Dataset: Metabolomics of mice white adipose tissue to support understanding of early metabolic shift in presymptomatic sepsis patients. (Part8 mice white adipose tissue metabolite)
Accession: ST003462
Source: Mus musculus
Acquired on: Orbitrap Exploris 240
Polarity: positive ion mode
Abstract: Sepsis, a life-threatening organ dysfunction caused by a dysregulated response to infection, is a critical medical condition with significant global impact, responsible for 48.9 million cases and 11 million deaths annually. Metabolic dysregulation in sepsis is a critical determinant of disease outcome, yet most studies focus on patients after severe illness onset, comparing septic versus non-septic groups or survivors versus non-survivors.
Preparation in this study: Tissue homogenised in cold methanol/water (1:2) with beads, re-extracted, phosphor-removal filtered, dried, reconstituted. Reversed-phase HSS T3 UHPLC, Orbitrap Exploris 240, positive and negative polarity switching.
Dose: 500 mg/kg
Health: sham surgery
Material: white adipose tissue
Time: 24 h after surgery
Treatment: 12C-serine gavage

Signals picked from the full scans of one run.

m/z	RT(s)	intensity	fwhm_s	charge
445.120	772	1.2e5	5	-
202.144	772	6.5e4	8	-
135.102	772	6.2e4	15	-
521.773	772	6.1e4	24	-
125.107	772	5.8e4	6	-
513.417	772	5.5e4	6	-
496.421	772	3.8e5	14	1
494.173	772	1.2e5	5	-
199.133	772	6.5e4	13	-
141.001	772	5.3e4	7	-
244.191	773	8.1e4	74	-
246.178	773	7.2e4	74	-
206.988	773	7.1e4	14	-
160.982	773	7.0e4	9	-
632.277	773	6.8e4	13	-
187.133	773	6.7e4	62	-
608.385	773	6.6e4	9	-
619.527	773	6.2e4	13	-
135.969	773	6.1e4	7	-
282.204	773	5.9e4	5	-
716.551	774	7.8e4	7	-
422.311	774	7.6e4	22	-
269.174	774	6.1e4	9	-
538.539	774	5.4e4	9	-
135.117	774	8.1e4	128	-
760.463	774	6.7e4	7	-
225.185	774	6.1e4	18	-
278.246	774	5.9e4	9	-
452.395	775	2.9e5	14	1
253.946	775	6.0e4	9	-
337.932	775	5.9e4	15	-
285.206	775	5.7e4	25	-
265.253	775	5.4e4	3	-
481.890	776	7.1e4	5	-
148.097	776	6.7e4	15	-
617.385	776	6.3e4	5	-
130.123	776	6.3e4	9	-
67.054	776	6.0e4	16	-
153.127	776	6.0e4	11	-
546.488	776	5.8e4	7	-
142.086	776	5.7e4	7	-
304.261	776	3.1e5	6	-
87.077	776	2.1e5	16	-
408.368	776	1.5e5	14	-
103.075	776	6.8e4	31	-
557.348	776	6.8e4	5	-
229.143	776	6.7e4	16	-
445.288	776	5.2e4	5	-
394.352	777	7.2e4	3	-
391.342	777	6.9e4	3	-
434.852	778	7.1e4	77	-
125.032	778	6.8e4	28	-
309.241	778	5.5e4	9	-
156.102	778	5.5e4	12	-
564.359	778	8.4e4	64	-
454.767	778	7.7e4	9	-
103.050	778	7.4e4	143	-
315.253	778	6.9e4	14	-
521.828	778	6.6e4	15	-
230.890	778	6.4e4	38	-
361.222	778	6.3e4	6	-
596.510	778	5.3e4	6	-
163.075	779	7.7e4	3	-
467.301	779	7.0e4	5	-
119.086	779	6.6e4	18	-
257.267	779	6.5e4	12	-
326.147	780	7.1e4	59	-
207.159	780	6.9e4	12	-
206.988	780	6.6e4	16	-
272.258	780	6.5e4	9	-
237.221	780	6.0e4	12	-
245.051	780	5.5e4	8	-
362.326	780	3.6e5	7	-
379.263	780	1.4e5	6	-
357.281	780	9.9e4	5	-
469.296	780	9.1e4	14	-
337.272	780	6.8e4	20	-
207.174	780	6.1e4	5	-
336.326	780	6.1e4	16	-
374.307	781	2.5e5	6	-
628.500	781	2.2e5	6	-
257.248	781	1.2e5	7	-
393.278	781	1.1e5	5	-
84.044	781	8.3e4	81	-
70.073	781	7.5e4	23	-
184.133	781	6.4e4	16	-
615.455	781	5.6e4	5	-
239.237	782	3.2e5	7	-
683.543	782	2.9e5	5	1
388.323	782	9.0e4	6	-
549.507	782	8.4e4	22	-
528.768	782	8.0e4	58	-
199.126	782	7.2e4	61	-
230.183	782	7.1e4	41	-
213.185	782	6.7e4	18	-
447.282	782	6.6e4	7	-
397.272	782	6.2e4	6	-
238.099	782	6.1e4	12	-
158.962	782	7.3e4	18	-
522.753	782	6.7e4	18	-
148.097	782	6.1e4	5	-
691.350	782	5.3e4	10	-
172.170	783	7.8e4	156	-
631.392	783	7.7e4	18	-
579.361	783	7.1e4	7	-
716.553	783	1.1e5	8	-
85.101	783	8.5e4	73	-
359.243	783	7.3e4	29	-
394.352	783	6.9e4	16	-
585.477	783	6.7e4	5	-
142.123	783	5.9e4	10	-
270.279	784	1.6e5	8	-
535.335	784	1.1e5	141	-
439.203	784	8.9e4	4	-
152.969	784	6.6e4	15	-
215.126	784	5.8e4	5	-
218.211	784	5.6e4	4	-
135.102	784	5.5e4	8	-
623.387	785	6.8e4	10	-
129.048	785	6.8e4	8	-
181.987	785	6.2e4	18	-
160.982	785	5.6e4	3	-
267.268	785	5.4e4	12	-
285.298	785	8.0e4	82	-
67.054	785	7.0e4	14	-
431.777	785	6.4e4	10	-
127.075	786	9.3e4	28	-
207.174	786	6.2e4	5	-
684.203	786	6.1e4	10	-
540.447	787	2.2e5	7	-
701.411	787	5.8e4	4	-
153.127	787	5.6e4	9	-
300.290	787	7.6e4	14	-
158.118	787	6.8e4	5	-
429.369	788	7.3e4	6	-
632.277	788	7.0e4	14	-
337.932	788	6.1e4	9	-
672.525	789	1.5e5	9	-
565.855	789	7.3e4	16	-
543.842	789	6.9e4	16	-
121.954	789	5.7e4	7	-
496.421	789	2.4e5	7	1
168.102	789	6.7e4	19	-
253.946	789	6.1e4	5	-
328.012	790	5.6e4	9	-
573.358	791	7.2e4	7	-
402.358	791	7.2e4	13	-
213.185	791	6.4e4	7	-
269.174	791	6.3e4	10	-
513.417	791	5.2e4	5	-
518.812	792	7.0e4	13	-
365.303	792	7.0e4	19	-
278.246	792	6.1e4	6	-
628.499	793	2.4e5	10	1
415.211	793	8.2e4	15	-
804.488	793	6.3e4	7	-
448.350	793	6.2e4	5	-
148.097	793	6.1e4	7	-
369.384	793	5.9e4	8	-
376.819	793	5.6e4	6	-
670.232	793	5.5e4	4	-
609.380	794	9.6e4	143	-
760.462	794	7.2e4	26	-
218.212	794	5.5e4	9	-
585.477	795	9.9e4	8	-
551.345	795	7.7e4	5	-
237.185	795	6.5e4	33	-
684.296	795	6.1e4	6	-
238.099	795	5.7e4	17	-
315.253	795	5.6e4	16	-
700.521	795	5.4e4	3	-
111.044	795	5.2e4	10	-
244.227	795	7.3e4	31	-
287.269	795	7.2e4	63	-
631.894	795	7.0e4	11	-
422.311	795	6.8e4	12	-
114.055	795	6.6e4	21	-
115.039	796	1.4e5	62	-
158.118	796	5.9e4	10	-
142.123	796	5.9e4	11	-
584.473	797	2.7e5	10	-
470.812	797	7.4e4	34	-
469.329	797	5.9e4	3	-
175.036	797	6.0e4	10	-
253.143	798	7.6e4	37	-
206.988	798	7.5e4	14	-
89.964	798	6.8e4	29	-
152.969	798	6.8e4	40	-
684.203	798	6.7e4	8	-
207.174	798	6.6e4	14	-
361.222	798	6.6e4	27	-
744.454	798	5.6e4	7	-
639.399	798	5.3e4	7	-
225.111	798	5.1e4	4	-
716.437	799	6.2e4	25	-
245.051	799	5.5e4	18	-
397.271	799	5.2e4	12	-
313.310	799	6.0e4	7	-
184.133	799	6.0e4	13	-
330.008	799	5.7e4	6	-
521.829	800	8.2e4	59	-
656.494	800	7.0e4	11	-
106.086	800	6.1e4	12	-
601.373	800	5.8e4	5	-
540.447	801	2.8e5	11	1
319.284	801	6.9e4	16	-
653.406	801	6.7e4	16	-
552.483	801	5.6e4	5	-
631.393	801	7.7e4	20	-
153.127	801	7.2e4	16	-
522.597	801	6.5e4	31	-
185.154	802	7.3e4	31	-
380.301	802	7.0e4	9	-
133.960	802	6.3e4	9	-
73.969	802	5.9e4	5	-
691.350	802	6.9e4	14	-
156.102	802	6.6e4	7	-
168.102	802	6.3e4	12	-
376.819	802	5.5e4	12	-
384.838	802	5.2e4	5	-
148.097	803	7.9e4	26	-
440.268	803	6.3e4	6	-
218.211	803	6.0e4	5	-
267.231	803	5.9e4	9	-
573.359	803	5.5e4	9	-
129.091	803	5.3e4	6	-
496.421	804	2.5e5	10	1
143.107	804	7.1e4	30	-
471.796	804	6.6e4	31	-
350.327	804	6.4e4	16	-
337.932	804	6.0e4	14	-
422.804	804	5.8e4	18	-
88.022	804	6.3e4	12	-
453.398	804	6.0e4	8	-
469.296	805	8.2e4	9	-
549.507	805	7.4e4	29	-
619.527	805	7.4e4	26	-
237.148	805	6.6e4	3	-
177.956	806	9.1e4	39	-
415.211	806	7.9e4	52	-
467.301	806	7.7e4	19	-
67.054	806	6.6e4	14	-
612.468	806	1.1e5	12	-
190.988	806	8.8e4	64	-
127.112	806	8.0e4	81	-
143.070	806	7.7e4	93	-
365.303	806	7.6e4	13	-
719.703	806	6.9e4	5	-
570.458	806	6.8e4	22	-
187.096	806	6.1e4	19	-
401.262	806	6.0e4	9	-
180.102	806	5.6e4	7	-
452.394	807	2.3e5	11	-
656.398	807	1.2e5	7	-
565.855	807	8.1e4	30	-
518.812	807	7.2e4	7	-
195.101	807	6.9e4	9	-
150.112	807	6.0e4	12	-
477.803	807	5.3e4	8	-
445.288	808	8.0e4	10	-
121.954	808	6.6e4	13	-
197.117	808	6.5e4	28	-
336.326	808	6.1e4	14	-
125.032	808	5.9e4	5	-
148.973	808	5.4e4	6	-
380.301	808	7.9e4	5	-
701.409	808	7.4e4	13	-
343.296	808	6.8e4	5	-
163.112	808	6.1e4	5	-
433.332	808	5.3e4	5	-
253.946	809	7.7e4	11	-
244.227	809	7.4e4	29	-
328.011	809	5.8e4	9	-
568.442	810	1.1e5	13	-
511.327	810	5.4e4	8	-
225.185	810	6.7e4	21	-
448.350	810	5.8e4	5	-
229.143	811	7.3e4	18	-
152.107	811	5.9e4	9	-
427.391	812	1.9e5	7	-
300.290	812	7.9e4	10	-
88.022	812	7.0e4	14	-
522.753	812	6.2e4	14	-
554.411	812	5.8e4	9	-
215.126	812	5.7e4	13	-
303.289	813	1.5e5	13	-
114.066	813	6.9e4	17	-
181.987	813	6.7e4	77	-
114.055	813	5.9e4	10	-
127.075	814	7.8e4	54	-
431.777	814	6.4e4	20	-
380.337	814	5.8e4	7	-
469.295	814	7.5e4	9	-
133.959	814	7.0e4	5	-
394.352	814	6.7e4	9	-
93.070	814	6.4e4	3	-
348.311	814	5.8e4	15	-
98.079	815	8.7e4	208	-
325.199	816	7.8e4	64	-
508.458	816	7.1e4	12	-
246.243	816	6.8e4	3	-
196.126	816	6.2e4	18	-
522.597	816	6.0e4	8	-
566.570	816	5.4e4	3	-
192.008	816	8.8e4	18	-
704.212	816	8.5e4	10	-
595.371	816	8.4e4	9	-
75.100	816	5.4e4	5	-
702.214	817	1.6e5	11	-
524.416	817	1.1e5	14	-
469.329	817	5.6e4	5	-
245.051	817	5.2e4	10	-
158.118	818	6.1e4	11	-
200.165	818	6.2e4	17	-
423.275	818	5.3e4	8	-
703.215	819	1.0e5	14	-
109.065	819	8.3e4	135	-
249.206	819	8.2e4	72	-
230.890	819	7.2e4	21	-
518.813	819	6.5e4	13	-
448.350	819	6.1e4	11	-
380.301	819	5.6e4	5	-
335.279	819	5.4e4	7	-
119.086	820	6.3e4	20	-
513.322	820	9.4e4	164	-
332.290	820	6.8e4	17	-
135.969	820	6.2e4	8	-
268.227	820	5.9e4	4	-
154.123	820	5.6e4	4	-
70.073	821	7.8e4	101	-
337.272	821	7.3e4	41	-
177.112	821	6.6e4	11	-
168.102	821	6.5e4	12	-
384.838	821	5.2e4	6	-
187.133	822	7.0e4	14	-
230.183	822	6.8e4	28	-
135.102	822	6.5e4	11	-
573.358	822	5.9e4	7	-
180.102	822	5.5e4	4	-
150.112	822	6.6e4	26	-
369.384	822	6.2e4	18	-
175.036	822	6.0e4	14	-
253.946	822	6.0e4	15	-
366.373	823	2.6e5	28	-
631.392	823	8.5e4	18	-
480.390	823	8.5e4	15	-
716.437	823	6.0e4	5	-
380.337	823	5.9e4	7	-
672.526	824	1.2e5	7	1
503.799	824	8.1e4	117	-
388.355	824	7.8e4	9	-
129.091	824	7.0e4	5	-
148.977	824	5.4e4	5	-
270.279	824	9.0e4	23	-
253.143	824	7.2e4	27	-
197.117	824	6.6e4	7	-
237.148	824	5.7e4	8	-
601.374	824	5.4e4	8	-
215.164	824	5.4e4	6	-
158.118	824	5.3e4	7	-
93.070	824	5.3e4	7	-
427.378	825	7.9e4	13	-
131.070	825	7.4e4	57	-
153.127	825	7.1e4	38	-
719.703	825	7.1e4	21	-
379.282	825	6.8e4	7	-
238.099	825	6.2e4	7	-
285.206	825	5.6e4	17	-
499.765	826	8.4e4	7	-
365.303	826	7.1e4	7	-
257.247	826	7.0e4	24	-
67.054	826	5.3e4	7	-
628.499	827	1.8e5	7	1
245.051	827	9.1e4	13	-
177.112	827	6.7e4	6	-
218.211	827	6.2e4	10	-
265.252	828	7.9e4	6	-
467.301	828	7.2e4	9	-
183.174	828	7.0e4	50	-
470.812	828	6.4e4	9	-
330.008	828	6.4e4	7	-
491.309	828	6.3e4	3	-
154.123	828	6.5e4	5	-
445.288	828	6.3e4	8	-
357.300	828	6.3e4	5	-
193.159	828	6.3e4	14	-
287.269	828	6.0e4	12	-
760.463	829	1.1e5	23	-
694.496	829	7.7e4	4	-
288.290	829	6.7e4	27	-
141.001	829	6.6e4	44	-
343.296	829	6.1e4	28	-
522.753	829	5.8e4	16	-
700.427	829	5.7e4	4	-
152.107	829	5.4e4	3	-
174.992	829	5.3e4	7	-
340.394	829	1.2e5	20	-
587.868	829	8.4e4	6	-
464.431	829	6.1e4	11	-
337.932	829	5.8e4	24	-
